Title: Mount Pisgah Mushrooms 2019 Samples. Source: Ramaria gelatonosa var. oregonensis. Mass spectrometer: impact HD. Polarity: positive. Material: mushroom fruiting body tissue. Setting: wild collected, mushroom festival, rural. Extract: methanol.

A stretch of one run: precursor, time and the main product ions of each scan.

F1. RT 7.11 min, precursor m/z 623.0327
strong (>30%): 477.985 540.004 623.032
medium (5-30%): 331.943 351.952 393.963 413.971 415.967 455.981 475.989 541.007 558.012
weak (<5%): 289.931 311.940 333.938 395.961 457.978 620.493

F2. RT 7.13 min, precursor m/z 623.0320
strong (>30%): 477.984 540.003 623.033
medium (5-30%): 329.948 331.943 351.951 353.948 393.962 413.971 415.967 455.982 457.979 475.989 478.984 541.006 558.014
weak (<5%): 145.053 269.925 289.927 373.954 391.964 559.021 619.490 620.491 621.480

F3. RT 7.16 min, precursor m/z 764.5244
strong (>30%): 120.940 163.987 601.517 623.498 721.482 764.525
medium (5-30%): 109.074 184.055 263.229 335.208 439.220 441.231 495.398 541.472 559.480 575.505 576.508 602.522 603.520 624.503 625.509 627.536 667.494 668.494 669.504 722.483 723.488 761.497 761.588 762.554
weak (<5%): 95.058 145.974 185.055 336.207 491.371 542.481

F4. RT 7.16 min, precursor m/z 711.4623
strong (>30%): 277.202 575.503 613.484
medium (5-30%): 93.040 95.056 121.074 123.090 135.093 151.089 239.221 248.221 263.223 278.205 337.265 351.246 495.262 551.327 576.503 599.498 607.391 614.485 615.488 643.532
weak (<5%): 109.074 149.111 161.111 179.121 231.191 249.210 259.190 295.217 306.267 552.330 572.477 600.503 663.458

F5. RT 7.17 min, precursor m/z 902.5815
strong (>30%): 599.503 600.507
medium (5-30%): 188.073 220.020 601.511 818.540
weak (<5%): 263.222 286.055 304.066 819.540

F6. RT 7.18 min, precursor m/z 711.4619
strong (>30%): 277.204 575.502 613.481
medium (5-30%): 95.057 109.074 123.090 151.089 179.123 239.221 263.222 278.206 295.216 337.264 351.241 495.262 576.507 599.503 614.488 615.489 655.491 663.451
weak (<5%): 81.039 97.071 133.076 161.109 241.180 306.267 352.247 496.259 551.326 552.329 600.507 607.385 643.529 644.526 656.497

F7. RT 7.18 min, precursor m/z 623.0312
strong (>30%): 477.984 540.003 558.015 623.033
medium (5-30%): 291.927 331.942 393.964 413.968 415.964 455.982 457.975 475.989 541.005 620.523
weak (<5%): 353.946 621.457

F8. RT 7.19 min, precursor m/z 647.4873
strong (>30%): 647.487
medium (5-30%): 335.212 335.248 337.263 391.237 644.533 645.480
weak (<5%): 93.042 95.058 122.074 125.069 133.073 149.110 161.110 165.105 175.129 221.097 243.197 245.212 251.111 261.207 293.200 329.161 336.210 355.218 365.219 388.243 507.364 533.380 546.419 597.494 610.495 615.495 628.487 644.472 645.356

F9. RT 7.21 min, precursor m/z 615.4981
strong (>30%): 615.498
medium (5-30%): 133.075 175.127 319.212 335.210 523.445 597.486 598.492 612.432
weak (<5%): 105.043 107.059 121.075 123.094 145.077 149.111 161.111 163.127 173.114 185.110 187.130 189.146 203.160 213.148 215.161 229.181 241.165 271.194 275.226 289.241 333.191 337.263 349.258 517.394 524.454 541.461 613.491

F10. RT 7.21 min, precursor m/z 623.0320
strong (>30%): 540.002 623.033
medium (5-30%): 331.947 351.951 393.964 413.970 415.968 455.984 457.977 475.989 477.985 541.005 558.014
weak (<5%): 353.945

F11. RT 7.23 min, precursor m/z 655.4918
strong (>30%): 655.491
weak (<5%): 119.059 250.238 254.232 268.250 286.260 301.202 319.214 320.216 337.264 338.268 375.242 376.246 620.602 638.607 639.610 653.477

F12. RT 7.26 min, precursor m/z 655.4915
strong (>30%): 655.491
medium (5-30%): 250.238 254.234 268.249 286.261 319.213 375.240 638.608 639.610 653.475
weak (<5%): 119.057 236.225 238.238 251.225 269.251 272.244 282.266 287.267 300.275 301.205 303.220 304.273 317.197 320.214 335.246 337.263 338.262 359.245 370.356 376.252 377.255 561.478 620.594 621.599 640.614 653.776

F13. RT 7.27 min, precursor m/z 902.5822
strong (>30%): 599.502 600.506
medium (5-30%): 188.072 220.021 304.067 601.512
weak (<5%): 268.046 286.056 764.572 818.540

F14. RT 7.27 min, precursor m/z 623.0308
strong (>30%): 477.984 540.004 623.031
medium (5-30%): 331.944 351.956 393.962 395.958 413.972 415.963 455.982 475.987 541.006 558.015 559.018
weak (<5%): 269.927 289.932 333.939 457.971

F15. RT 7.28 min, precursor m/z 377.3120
strong (>30%): 69.037 81.039 83.055 157.078 183.096 199.132 211.129 225.146 237.148 251.165 252.172 253.180 377.310
medium (5-30%): 105.043 107.059 109.074 121.077 143.062 155.063 169.080 171.095 184.104 185.111 195.099 196.105 197.112 209.113 212.134 213.145 223.133 224.134 238.154 254.185 265.179 293.214 307.230

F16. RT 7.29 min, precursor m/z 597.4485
strong (>30%): 597.447
medium (5-30%): 317.198 595.383
weak (<5%): 79.022 109.075 111.015 122.072 184.054 193.139 275.187 277.203 278.237 292.222 293.206 303.226 318.198 319.209 340.348 497.276 498.282 594.455 594.543 595.445

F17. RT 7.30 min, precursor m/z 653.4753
strong (>30%): 653.475
medium (5-30%): 268.250 317.197 638.607
weak (<5%): 95.056 135.093 236.221 250.236 251.222 254.233 256.250 264.250 269.257 272.243 282.266 286.260 287.269 304.273 318.202 337.262 356.213 370.359 373.224 374.233 375.232 602.590 619.427 620.445 620.599 621.606 639.610 651.484

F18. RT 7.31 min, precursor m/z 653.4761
strong (>30%): 653.476
medium (5-30%): 317.197
weak (<5%): 238.239 250.240 251.222 254.236 268.250 269.251 286.261 318.200 337.263 338.265 373.227 374.230 620.600 638.607 639.613

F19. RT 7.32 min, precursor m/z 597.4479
strong (>30%): 597.448
medium (5-30%): 317.198 595.382
weak (<5%): 93.044 122.070 149.110 181.062 195.076 312.319 318.199 594.530

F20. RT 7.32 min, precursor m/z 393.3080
strong (>30%): 268.168 393.306
medium (5-30%): 109.074 171.099 183.096 199.091 209.114 211.133 215.125 224.141 225.143 227.126 253.144 254.145 267.160 269.170
weak (<5%): 149.001 169.079 172.098 173.075 199.133 210.117 211.094 226.156 228.138 270.177

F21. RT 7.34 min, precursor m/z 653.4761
strong (>30%): 653.475
medium (5-30%): 268.249 317.198 638.609
weak (<5%): 123.090 135.092 221.135 236.221 237.212 238.236 250.237 251.223 252.223 254.234 255.235 256.242 269.256 272.239 282.265 286.261 287.266 300.276 310.302 318.202 327.337 337.263 339.177 370.365 373.227 374.234 408.378 602.579 620.595 621.604 639.610 651.542

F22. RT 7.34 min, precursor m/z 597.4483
strong (>30%): 317.198 597.448
medium (5-30%): 318.201 595.379
weak (<5%): 282.262 303.215 304.219 497.361 594.532 595.460

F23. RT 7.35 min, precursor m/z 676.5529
strong (>30%): 277.203 337.264 613.484
medium (5-30%): 81.039 95.055 104.041 125.071 151.089 152.092 161.111 171.081 179.122 189.107 223.151 278.205 338.267 351.243 352.251 421.274 561.479 575.497 576.502 583.472 614.486 673.498 674.502
weak (<5%): 119.056 173.095 203.049 242.182 295.139 368.241 577.533 607.389 673.118 674.631

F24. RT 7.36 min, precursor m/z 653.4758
strong (>30%): 653.476
medium (5-30%): 268.249 317.199 638.607
weak (<5%): 81.040 135.094 224.219 236.222 238.238 250.238 251.226 252.229 254.233 264.254 269.255 272.246 282.267 286.260 299.295 318.200 319.213 337.264 339.184 370.357 373.225 374.232 602.588 619.433 620.599 621.606 639.611 650.459

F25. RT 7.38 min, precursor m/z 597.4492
strong (>30%): 317.198 595.382 597.446
medium (5-30%): 123.056 184.055 299.297 311.282 318.201 519.445 594.518 595.303 595.471 595.535
weak (<5%): 214.984 251.109 294.229 303.219 497.351

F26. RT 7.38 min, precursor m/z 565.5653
strong (>30%): 282.267 310.300
medium (5-30%): 281.282 283.270 299.293 300.294 309.317 311.303 327.328 328.329 565.564
weak (<5%): 284.278 312.312

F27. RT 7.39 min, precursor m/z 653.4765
strong (>30%): 317.199 653.477
medium (5-30%): 250.238 254.236 268.251 282.266 286.263 319.212 337.262 373.227 620.593 638.607 639.616 650.503
weak (<5%): 86.064 109.074 121.074 236.222 237.211 251.219 255.237 269.251 272.245 287.264 299.294 300.286 310.299 318.200 320.207 374.236 517.477 565.572 602.604 650.452 651.376 651.530

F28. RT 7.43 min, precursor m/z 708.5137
strong (>30%): 495.263 551.326 552.330 595.468 607.391 608.392 663.455 664.456
medium (5-30%): 277.204 439.207 496.264 497.272 553.335 573.484 574.480 596.473 597.479 609.394 609.480 613.484 643.523 665.461 693.445 694.456
weak (<5%): 120.940 263.223 313.265 337.268 587.501 589.517 590.521 611.496 666.468 705.541 706.531 706.589

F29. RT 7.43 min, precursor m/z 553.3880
strong (>30%): 234.206 313.169 550.628 551.356 551.632
medium (5-30%): 83.054 96.053 105.039 162.027 169.064 205.176 222.205 235.208 236.216 252.216 282.273 300.283 301.279 314.174 396.342 467.216 516.474 534.482 550.400 550.554 551.283 553.383
weak (<5%): 253.220 333.114

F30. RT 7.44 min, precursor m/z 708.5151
strong (>30%): 495.263 551.327 552.331 595.468 607.391 608.395 663.455 664.460
medium (5-30%): 120.939 161.110 439.198 496.267 553.327 573.486 574.494 587.496 596.474 609.394 613.489 643.532 665.459 693.449 694.451 705.523 706.508 706.574
weak (<5%): 111.051 221.096 277.202 437.200 440.199 575.486 589.523 609.480 611.494 615.514

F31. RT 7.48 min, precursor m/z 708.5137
strong (>30%): 495.263 551.329 552.332 573.487 595.468 607.391 608.390 663.456 664.457 693.445
medium (5-30%): 69.038 91.024 95.056 120.940 135.093 277.204 317.238 337.265 439.199 496.266 553.330 574.489 589.507 596.477 609.391 609.496 610.491 611.465 611.503 613.496 643.525 644.524 665.454 694.452 705.520 706.570

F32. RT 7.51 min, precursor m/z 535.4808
strong (>30%): 282.266 499.461 517.470 518.475 535.484
medium (5-30%): 95.057 123.030 133.055 137.034 153.064 184.872 191.092 234.206 281.279 283.264 299.295 305.247 319.263 341.200 365.157 500.463 519.479 532.398 533.245 533.345
weak (<5%): 105.043 293.116 516.497

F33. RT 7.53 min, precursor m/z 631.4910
strong (>30%): 629.478 631.491
medium (5-30%): 319.217 349.223 375.240
weak (<5%): 137.108 293.120 317.199 350.228 355.214 615.493

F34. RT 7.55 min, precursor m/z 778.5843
strong (>30%): 778.583
medium (5-30%): 184.053
weak (<5%): 163.986 185.054 367.232 575.506 597.482 598.504 601.526 623.501 643.531 721.482 722.486 739.418 764.527

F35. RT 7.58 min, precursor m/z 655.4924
strong (>30%): 655.491
medium (5-30%): 317.201 375.241
weak (<5%): 74.065 162.032 236.217 268.254 295.215 313.265 318.200 319.212 327.220 337.264 339.173 339.273 351.244 353.213 373.234 562.431 588.499 589.484 621.456 638.599 639.615 653.472

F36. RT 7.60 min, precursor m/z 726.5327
strong (>30%): 119.059
medium (5-30%): 107.058 120.064 133.040 135.057 248.223 267.254 286.261 317.195 335.209 413.323 437.191 588.499 603.523 625.510 643.524 647.425 655.493 656.498 681.485 685.438 686.445 723.491 723.593
weak (<5%): 123.091 137.111 439.232 551.350 589.492 611.469 615.501 623.505 626.515 661.440 664.470 724.571

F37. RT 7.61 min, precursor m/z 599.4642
strong (>30%): 317.197 599.461
medium (5-30%): 318.201 596.379
weak (<5%): 97.033 133.081 134.003 195.079 277.204 319.207 339.185 597.388 597.476

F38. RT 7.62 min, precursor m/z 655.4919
strong (>30%): 655.492
medium (5-30%): 317.199 319.210 588.495 589.495
weak (<5%): 81.039 95.058 132.080 146.021 205.049 268.253 277.204 286.270 318.201 325.198 337.265 338.267 339.183 339.278 340.140 373.223 374.231 375.242 543.485 590.503 621.441 638.608 653.426 653.478

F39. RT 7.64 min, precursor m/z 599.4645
strong (>30%): 317.198 599.465
medium (5-30%): 318.200
weak (<5%): 109.074 195.080 596.381 597.380

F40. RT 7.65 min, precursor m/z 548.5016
strong (>30%): 248.223
medium (5-30%): 96.053 97.071 133.076 231.196 232.197 249.226 266.232 300.274 378.330 396.338 531.485
weak (<5%): 86.030 95.057 107.060 108.055 135.094 147.094 250.225 267.238 301.280 366.331 545.413
